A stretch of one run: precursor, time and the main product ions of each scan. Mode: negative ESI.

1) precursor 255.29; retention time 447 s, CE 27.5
strong (>30%): 236.86 255.24
medium (5-30%): 183.17 198.21 209.28 210.54 212.27 232.81 233.59 235.90 237.72 245.49 246.90
weak (<5%): 219.03

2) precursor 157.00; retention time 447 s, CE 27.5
strong (>30%): 157.11
medium (5-30%): 113.08 139.00
weak (<5%): 97.04 100.96 111.11 112.11 114.00 126.10 136.68 137.95

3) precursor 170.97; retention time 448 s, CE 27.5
strong (>30%): 171.06
medium (5-30%): 127.12 152.01 153.11
weak (<5%): 75.03 84.07 95.89 124.03 125.10 126.30 127.90 129.04 142.71 153.92

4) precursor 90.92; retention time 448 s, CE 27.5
strong (>30%): 91.02
medium (5-30%): 58.89 70.96 88.98

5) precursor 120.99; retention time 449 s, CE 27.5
strong (>30%): 120.90
weak (<5%): 76.84 100.98

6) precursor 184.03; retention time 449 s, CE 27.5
strong (>30%): 88.99 139.05 165.04
medium (5-30%): 92.89 109.07 120.95 137.26 139.97 141.14 141.94 147.15 155.16 166.05 167.04

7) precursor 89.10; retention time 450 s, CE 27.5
strong (>30%): 88.99
weak (<5%): 70.89

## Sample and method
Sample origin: Rattus norvegicus
Mass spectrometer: Thermo Q Exactive Orbitrap
Study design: Study of cerebral metabolite pools in rat brain after acute cocaine injection and after withdrawal following repeated cocaine, compared with controls.
Method: negative mode, reversed phase C18-PFP
Material: brain tissue
Run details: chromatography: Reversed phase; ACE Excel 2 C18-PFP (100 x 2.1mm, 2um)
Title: Cocaine administration and withdrawal
Repository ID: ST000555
